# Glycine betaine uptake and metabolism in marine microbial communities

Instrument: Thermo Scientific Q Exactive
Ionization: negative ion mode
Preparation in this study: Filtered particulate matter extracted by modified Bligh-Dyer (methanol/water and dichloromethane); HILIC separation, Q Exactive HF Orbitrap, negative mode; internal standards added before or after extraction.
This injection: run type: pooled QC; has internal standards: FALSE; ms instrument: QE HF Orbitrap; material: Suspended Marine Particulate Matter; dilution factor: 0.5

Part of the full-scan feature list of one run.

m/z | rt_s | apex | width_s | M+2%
140.965 | 461 | 1.1e5 | 5 | -
283.130 | 461 | 2.2e5 | 17 | -
144.975 | 461 | 1.0e5 | 7 | -
165.894 | 462 | 1.6e5 | 6 | -
162.067 | 462 | 1.3e5 | 7 | -
284.268 | 462 | 1.2e5 | 30 | -
60.979 | 463 | 2.2e5 | 27 | -
60.973 | 463 | 1.3e5 | 8 | -
224.876 | 463 | 1.0e5 | 7 | -
65.013 | 464 | 1.6e5 | 7 | -
163.896 | 465 | 1.3e5 | 6 | -
61.003 | 466 | 3.6e5 | 4 | -
171.847 | 466 | 2.2e5 | 38 | -
220.767 | 466 | 1.7e5 | 39 | -
130.040 | 467 | 5.3e5 | 3 | -
171.067 | 467 | 5.0e5 | 3 | -
120.056 | 467 | 4.9e5 | 4 | -
118.040 | 467 | 4.5e5 | 5 | -
131.035 | 467 | 4.2e5 | 13 | -
121.051 | 467 | 3.9e5 | 5 | -
157.051 | 467 | 3.8e5 | 3 | -
61.027 | 467 | 3.3e5 | 28 | -
133.051 | 467 | 2.5e5 | 5 | -
96.969 | 467 | 1.2e5 | 8 | -
156.942 | 468 | 1.1e5 | 25 | -
284.733 | 469 | 2.7e5 | 15 | -
179.844 | 469 | 2.2e5 | 20 | -
120.908 | 470 | 1.3e5 | 22 | -
61.037 | 470 | 1.3e5 | 7 | -
117.018 | 470 | 1.2e5 | 16 | -
228.036 | 471 | 2.5e5 | 11 | -
262.739 | 471 | 2.7e5 | 9 | -
91.029 | 472 | 6.3e5 | 4 | -
264.737 | 472 | 3.1e5 | 9 | -
68.013 | 472 | 2.9e5 | 5 | -
388.640 | 472 | 1.2e5 | 10 | -
167.851 | 473 | 4.7e5 | 40 | -
224.763 | 473 | 2.9e5 | 20 | -
181.842 | 473 | 2.0e5 | 16 | -
222.765 | 474 | 3.9e5 | 38 | -
302.683 | 474 | 3.2e5 | 18 | -
160.842 | 474 | 2.8e5 | 14 | -
390.822 | 474 | 2.5e5 | 23 | -
286.731 | 474 | 2.3e5 | 11 | -
221.896 | 474 | 2.0e5 | 6 | -
158.844 | 474 | 1.7e5 | 13 | -
266.735 | 474 | 1.4e5 | 6 | -
392.820 | 475 | 3.8e5 | 16 | -
304.681 | 475 | 3.8e5 | 38 | -
394.818 | 475 | 1.6e5 | 19 | -
80.922 | 476 | 2.4e5 | 9 | -
184.086 | 477 | 3.1e5 | 12 | -
76.969 | 477 | 1.2e5 | 16 | -
299.686 | 478 | 5.3e5 | 25 | -
307.678 | 478 | 2.2e5 | 27 | -
122.085 | 478 | 1.8e5 | 10 | -
94.992 | 478 | 1.3e5 | 16 | -
96.911 | 479 | 2.3e5 | 19 | -
94.913 | 479 | 2.2e5 | 8 | -
228.032 | 479 | 1.9e5 | 13 | -
189.078 | 479 | 1.3e5 | 13 | -
112.985 | 479 | 1.1e5 | 7 | -
61.005 | 481 | 2.7e5 | 14 | -
61.004 | 482 | 3.8e5 | 10 | -
213.089 | 482 | 8.5e4 | 7 | -
92.024 | 483 | 4.9e5 | 5 | -
148.051 | 483 | 3.7e5 | 9 | -
306.678 | 484 | 2.6e5 | 42 | -
124.051 | 484 | 1.8e5 | 17 | -
300.685 | 485 | 9.0e4 | 14 | -
82.040 | 487 | 4.3e5 | 14 | -
82.029 | 487 | 4.2e5 | 6 | -
68.013 | 487 | 4.0e5 | 11 | -
123.055 | 487 | 3.5e5 | 8 | -
150.067 | 487 | 3.3e5 | 7 | -
81.045 | 487 | 2.9e5 | 26 | -
159.067 | 487 | 2.5e5 | 4 | -
162.067 | 487 | 1.7e5 | 5 | -
175.062 | 487 | 1.6e5 | 5 | -
173.082 | 487 | 1.4e5 | 5 | -
288.790 | 488 | 1.2e5 | 6 | -
60.978 | 490 | 2.0e5 | 42 | -
60.974 | 490 | 1.9e5 | 21 | -
224.876 | 490 | 1.2e5 | 16 | -
129.091 | 491 | 1.1e5 | 6 | -
60.967 | 492 | 3.2e5 | 21 | -
120.908 | 492 | 1.1e5 | 5 | -
101.023 | 493 | 1.5e5 | 8 | -
76.969 | 493 | 1.2e5 | 17 | -
131.036 | 493 | 4.4e5 | 4 | -
118.040 | 493 | 4.1e5 | 5 | -
146.072 | 493 | 1.5e5 | 12 | -
165.894 | 493 | 1.4e5 | 22 | -
112.985 | 493 | 1.1e5 | 12 | -
226.874 | 494 | 1.3e5 | 12 | -
112.998 | 494 | 1.2e5 | 19 | -
60.980 | 495 | 4.4e5 | 8 | -
61.005 | 495 | 1.9e5 | 7 | -
163.896 | 495 | 1.3e5 | 16 | -
61.005 | 497 | 1.6e5 | 8 | -
177.077 | 497 | 1.2e5 | 18 | -
115.039 | 498 | 1.4e5 | 25 | -
129.091 | 502 | 1.2e5 | 10 | -
131.035 | 504 | 4.0e5 | 5 | -
120.056 | 504 | 3.7e5 | 11 | -
130.040 | 504 | 3.6e5 | 15 | -
133.051 | 504 | 3.0e5 | 10 | -
111.055 | 504 | 2.5e5 | 5 | -
186.078 | 504 | 2.5e5 | 11 | -
189.078 | 504 | 1.4e5 | 7 | -
198.078 | 504 | 1.3e5 | 11 | -
65.013 | 505 | 5.1e5 | 8 | -
136.051 | 505 | 4.6e5 | 5 | -
82.040 | 505 | 4.5e5 | 5 | -
68.013 | 505 | 4.5e5 | 8 | -
171.067 | 505 | 3.8e5 | 7 | -
163.062 | 505 | 3.8e5 | 9 | -
159.067 | 505 | 3.4e5 | 14 | -
148.051 | 505 | 3.3e5 | 12 | -
134.035 | 505 | 2.9e5 | 12 | -
81.045 | 505 | 2.7e5 | 11 | -
110.035 | 505 | 2.5e5 | 8 | -
124.051 | 505 | 2.4e5 | 6 | -
162.067 | 505 | 2.3e5 | 10 | -
122.035 | 505 | 2.3e5 | 11 | -
95.024 | 505 | 2.2e5 | 10 | -
151.062 | 505 | 2.1e5 | 14 | -
175.062 | 505 | 1.8e5 | 8 | -
107.024 | 505 | 1.8e5 | 8 | -
99.019 | 505 | 1.6e5 | 5 | -
76.969 | 505 | 1.1e5 | 6 | -
101.023 | 507 | 1.2e5 | 10 | -
146.024 | 507 | 1.0e5 | 6 | -
222.915 | 508 | 2.7e5 | 34 | -
61.004 | 509 | 4.1e5 | 3 | -
284.268 | 509 | 1.5e5 | 8 | -
166.957 | 512 | 4.8e5 | 4 | -
117.928 | 512 | 3.0e5 | 4 | -
105.935 | 512 | 3.0e5 | 12 | -
99.925 | 512 | 1.7e5 | 12 | -
112.985 | 512 | 1.1e5 | 17 | -
61.027 | 513 | 3.0e5 | 27 | -
94.992 | 513 | 1.4e5 | 37 | -
247.912 | 513 | 1.2e5 | 20 | -
300.895 | 513 | 1.3e5 | 10 | -
164.035 | 514 | 2.2e5 | 22 | -
312.902 | 514 | 2.1e5 | 28 | -
394.851 | 514 | 1.6e5 | 16 | -
418.867 | 514 | 1.2e5 | 13 | -
228.030 | 515 | 1.9e5 | 33 | -
280.898 | 516 | 1.1e5 | 4 | -
146.024 | 516 | 8.7e4 | 10 | -
74.993 | 517 | 4.0e5 | 68 | -
140.965 | 517 | 2.2e5 | 16 | -
129.091 | 517 | 1.1e5 | 11 | -
114.935 | 518 | 4.4e5 | 24 | -
246.930 | 518 | 3.1e5 | 24 | -
145.051 | 519 | 6.3e5 | 6 | -
91.029 | 519 | 5.4e5 | 7 | -
105.045 | 519 | 3.7e5 | 6 | -
82.029 | 519 | 3.2e5 | 6 | -
134.035 | 519 | 3.2e5 | 5 | -
120.056 | 519 | 3.1e5 | 7 | -
68.013 | 519 | 2.4e5 | 8 | -
65.013 | 519 | 2.3e5 | 6 | -
147.067 | 519 | 1.7e5 | 8 | -
198.078 | 519 | 1.2e5 | 7 | -
114.019 | 519 | 8.5e4 | 6 | -
131.035 | 520 | 4.3e5 | 4 | -
118.040 | 520 | 3.6e5 | 8 | -
157.051 | 520 | 2.8e5 | 9 | -
328.880 | 520 | 2.1e5 | 28 | -
133.051 | 520 | 1.9e5 | 7 | -
153.039 | 521 | 5.5e5 | 13 | -
180.958 | 521 | 3.2e5 | 32 | -
156.942 | 521 | 2.8e5 | 29 | -
262.908 | 521 | 1.8e5 | 33 | -
171.138 | 521 | 1.4e5 | 24 | -
61.008 | 522 | 1.8e5 | 48 | -
102.055 | 523 | 1.9e5 | 24 | -
175.021 | 523 | 1.4e5 | 9 | -
123.901 | 524 | 5.3e5 | 15 | -
150.041 | 524 | 2.3e5 | 11 | -
101.023 | 525 | 1.0e5 | 4 | -
180.926 | 526 | 1.6e5 | 10 | -
61.004 | 527 | 2.3e5 | 19 | -
348.870 | 527 | 2.2e5 | 14 | -
125.899 | 527 | 1.9e5 | 15 | -
210.059 | 527 | 1.6e5 | 72 | -
73.028 | 528 | 2.0e5 | 31 | -
346.872 | 529 | 3.1e5 | 8 | -
228.029 | 529 | 1.9e5 | 8 | -
61.998 | 530 | 1.9e5 | 16 | -
119.946 | 530 | 1.5e5 | 19 | -
99.019 | 530 | 1.4e5 | 7 | -
158.008 | 531 | 2.6e5 | 28 | -
173.828 | 531 | 2.0e5 | 11 | -
72.008 | 531 | 9.2e4 | 11 | -
131.035 | 533 | 5.6e5 | 6 | -
130.040 | 533 | 5.4e5 | 4 | -
148.051 | 533 | 5.2e5 | 5 | -
121.051 | 533 | 5.2e5 | 4 | -
171.067 | 533 | 4.8e5 | 5 | -
120.056 | 533 | 4.3e5 | 4 | -
105.045 | 533 | 4.2e5 | 5 | -
133.051 | 533 | 3.9e5 | 5 | -
157.051 | 533 | 3.9e5 | 7 | -
118.040 | 533 | 3.7e5 | 9 | -
159.067 | 533 | 3.6e5 | 7 | -
136.051 | 533 | 3.2e5 | 4 | -
163.062 | 533 | 3.2e5 | 7 | -
186.078 | 533 | 3.0e5 | 7 | -
61.027 | 533 | 2.4e5 | 13 | -
147.067 | 533 | 2.3e5 | 5 | -
162.067 | 533 | 2.3e5 | 5 | -
189.078 | 533 | 2.2e5 | 14 | -
107.024 | 533 | 1.9e5 | 13 | -
168.836 | 534 | 2.3e5 | 19 | -
60.967 | 534 | 2.2e5 | 6 | -
60.967 | 534 | 1.8e5 | 5 | -
228.032 | 535 | 1.4e5 | 8 | -
172.830 | 535 | 1.8e5 | 13 | -
135.894 | 537 | 3.3e5 | 28 | -
170.833 | 537 | 3.2e5 | 25 | -
61.005 | 537 | 3.0e5 | 7 | -
60.979 | 537 | 1.6e5 | 22 | -
92.049 | 537 | 8.5e4 | 8 | -
182.930 | 537 | 2.0e5 | 13 | -
293.176 | 537 | 1.6e5 | 57 | -
101.023 | 537 | 1.5e5 | 8 | -
137.891 | 537 | 1.1e5 | 29 | -
151.025 | 538 | 4.0e5 | 13 | -
115.039 | 538 | 1.1e5 | 15 | -
92.024 | 539 | 5.6e5 | 7 | -
148.051 | 539 | 4.4e5 | 5 | -
82.029 | 539 | 4.4e5 | 5 | -
65.013 | 539 | 3.7e5 | 5 | -
82.040 | 539 | 3.6e5 | 7 | -
134.035 | 539 | 3.5e5 | 12 | -
68.013 | 539 | 3.3e5 | 8 | -
123.055 | 539 | 2.9e5 | 19 | -
124.051 | 539 | 2.1e5 | 13 | -
93.008 | 539 | 2.0e5 | 10 | -
125.035 | 539 | 1.6e5 | 7 | -
137.035 | 539 | 1.5e5 | 19 | -
111.055 | 539 | 1.4e5 | 7 | -
201.113 | 539 | 1.4e5 | 8 | -
199.170 | 539 | 9.0e4 | 18 | -
184.927 | 540 | 1.2e5 | 11 | -
208.845 | 541 | 1.1e5 | 7 | -
60.870 | 542 | 5.2e5 | 14 | -
156.911 | 542 | 1.7e5 | 17 | -
128.900 | 542 | 1.5e5 | 10 | -
61.017 | 543 | 5.3e5 | 24 | -
60.967 | 543 | 2.8e5 | 22 | -
212.839 | 543 | 9.6e4 | 21 | -
60.966 | 544 | 3.0e5 | 23 | -
268.801 | 544 | 2.6e5 | 26 | -
152.883 | 544 | 2.5e5 | 34 | -
212.948 | 544 | 1.3e5 | 13 | -
266.804 | 545 | 1.6e5 | 23 | -
304.766 | 545 | 9.1e4 | 7 | -
257.939 | 546 | 1.1e5 | 8 | -
129.091 | 546 | 9.5e4 | 31 | -
180.859 | 547 | 1.1e5 | 14 | -
208.935 | 547 | 7.8e4 | 8 | -
150.886 | 548 | 2.8e5 | 24 | -
346.892 | 548 | 1.9e5 | 21 | -
154.880 | 548 | 1.4e5 | 24 | -
262.784 | 549 | 1.9e5 | 27 | -
328.757 | 549 | 9.3e4 | 13 | -
270.799 | 550 | 2.5e5 | 22 | -
204.825 | 550 | 1.9e5 | 24 | -
208.845 | 550 | 1.3e5 | 11 | -
188.847 | 550 | 1.0e5 | 15 | -
186.850 | 550 | 7.4e4 | 10 | -
264.781 | 551 | 1.6e5 | 29 | -
246.807 | 551 | 1.1e5 | 6 | -
61.010 | 551 | 1.1e5 | 11 | -
137.940 | 551 | 9.3e4 | 12 | -
60.870 | 552 | 4.3e5 | 15 | -
322.740 | 552 | 7.6e4 | 16 | -
266.778 | 552 | 6.4e4 | 11 | -
157.051 | 553 | 5.0e5 | 4 | -
120.056 | 553 | 4.5e5 | 5 | -
118.040 | 553 | 4.2e5 | 5 | -
163.062 | 553 | 3.9e5 | 4 | -
133.051 | 553 | 3.9e5 | 4 | -
159.067 | 553 | 3.6e5 | 5 | -
121.051 | 553 | 3.4e5 | 5 | -
144.056 | 553 | 2.5e5 | 7 | -
173.082 | 553 | 2.1e5 | 7 | -
210.842 | 553 | 1.8e5 | 26 | -
260.787 | 553 | 1.5e5 | 17 | -
61.998 | 553 | 1.4e5 | 7 | -
228.032 | 553 | 1.0e5 | 5 | -
152.995 | 554 | 2.5e5 | 9 | -
202.828 | 555 | 1.5e5 | 22 | -
171.138 | 555 | 9.4e4 | 28 | -
96.921 | 556 | 3.6e5 | 47 | -
60.974 | 556 | 1.4e5 | 18 | -
272.796 | 556 | 7.9e4 | 14 | -
72.992 | 556 | 6.7e4 | 21 | -
61.004 | 557 | 2.1e5 | 21 | -
92.959 | 557 | 1.8e5 | 48 | -
268.914 | 557 | 1.0e5 | 33 | -
125.035 | 557 | 8.1e4 | 6 | -
102.055 | 557 | 7.3e4 | 8 | -
138.859 | 557 | 7.1e4 | 8 | -
78.918 | 558 | 8.4e4 | 24 | -
60.957 | 559 | 1.4e5 | 6 | -
61.027 | 560 | 1.9e5 | 16 | -
188.093 | 560 | 1.5e5 | 22 | -
257.939 | 561 | 9.0e4 | 9 | -
96.008 | 563 | 8.2e4 | 10 | -
122.035 | 564 | 2.8e5 | 4 | -
65.013 | 564 | 2.6e5 | 7 | -
246.057 | 564 | 2.0e5 | 36 | -
68.013 | 564 | 1.8e5 | 7 | -
184.007 | 564 | 1.7e5 | 51 | -
210.899 | 564 | 1.6e5 | 30 | -
95.024 | 564 | 1.6e5 | 17 | -
93.008 | 564 | 1.4e5 | 6 | -
65.997 | 564 | 1.1e5 | 6 | -
149.046 | 564 | 9.5e4 | 8 | -
137.940 | 564 | 9.5e4 | 14 | -
61.006 | 564 | 9.1e4 | 8 | -
114.019 | 564 | 7.5e4 | 14 | -
290.875 | 564 | 7.2e4 | 5 | -
208.902 | 565 | 2.1e5 | 27 | -
87.008 | 565 | 1.6e5 | 68 | -
114.901 | 565 | 8.6e4 | 25 | -
171.066 | 567 | 3.9e5 | 9 | -
130.040 | 567 | 3.4e5 | 7 | -
118.040 | 567 | 3.4e5 | 4 | -
159.067 | 567 | 2.6e5 | 8 | -
148.051 | 567 | 2.6e5 | 7 | -
186.078 | 567 | 1.7e5 | 7 | -
175.062 | 567 | 1.6e5 | 8 | -
150.067 | 567 | 1.5e5 | 7 | -
198.078 | 567 | 1.3e5 | 14 | -
202.073 | 567 | 9.6e4 | 11 | -
177.078 | 567 | 9.1e4 | 13 | -
200.094 | 567 | 8.3e4 | 9 | -
226.869 | 568 | 1.4e5 | 19 | -
150.888 | 568 | 1.0e5 | 7 | -
412.149 | 568 | 7.7e4 | 6 | -
286.880 | 569 | 3.6e5 | 40 | -
132.921 | 569 | 1.1e5 | 11 | -
127.076 | 569 | 8.4e4 | 9 | -
270.911 | 569 | 7.7e4 | 13 | -
193.050 | 569 | 5.3e4 | 7 | -
70.945 | 570 | 5.3e5 | 16 | -
72.942 | 570 | 4.4e5 | 18 | -
88.003 | 570 | 1.5e5 | 37 | -
74.939 | 570 | 1.2e5 | 18 | -
87.972 | 570 | 9.2e4 | 9 | -
140.975 | 570 | 8.8e4 | 8 | -
89.969 | 570 | 7.1e4 | 8 | -
112.985 | 571 | 2.2e5 | 41 | -
142.972 | 571 | 1.4e5 | 10 | -
195.976 | 571 | 7.8e4 | 16 | -
148.891 | 572 | 1.4e5 | 23 | -
228.866 | 572 | 1.1e5 | 23 | -
98.973 | 573 | 9.8e4 | 21 | -
148.863 | 574 | 4.5e5 | 30 | -
130.924 | 574 | 1.6e5 | 31 | -
138.859 | 574 | 7.4e4 | 11 | -
99.969 | 574 | 4.6e4 | 9 | -
288.878 | 575 | 2.5e5 | 38 | -
262.784 | 575 | 1.8e5 | 7 | -
264.781 | 575 | 1.5e5 | 5 | -
260.787 | 575 | 1.1e5 | 5 | -
177.859 | 575 | 6.4e4 | 8 | -
134.883 | 575 | 5.9e5 | 39 | -
136.862 | 575 | 4.3e5 | 48 | -
112.922 | 575 | 3.3e5 | 16 | -
150.886 | 575 | 2.8e5 | 5 | -
268.802 | 575 | 2.6e5 | 6 | -
108.936 | 575 | 1.7e5 | 29 | -
110.035 | 575 | 1.2e5 | 6 | -
206.822 | 575 | 1.2e5 | 4 | -
154.880 | 575 | 9.7e4 | 7 | -
90.009 | 575 | 9.7e4 | 6 | -
125.035 | 575 | 9.2e4 | 8 | -
99.019 | 575 | 8.9e4 | 25 | -
246.807 | 575 | 7.9e4 | 6 | -
138.066 | 575 | 5.9e4 | 8 | -
184.062 | 575 | 5.7e4 | 11 | -
110.925 | 576 | 3.9e5 | 22 | -
126.903 | 576 | 2.5e5 | 18 | -
270.799 | 576 | 1.4e5 | 6 | -
107.024 | 576 | 1.2e5 | 6 | -
138.019 | 576 | 1.0e5 | 28 | -
168.836 | 577 | 2.2e5 | 7 | -
159.905 | 577 | 2.0e5 | 4 | -
92.049 | 577 | 9.0e4 | 7 | -
171.831 | 578 | 4.0e5 | 7 | -
146.024 | 578 | 7.0e4 | 11 | -
167.836 | 579 | 6.5e5 | 7 | -
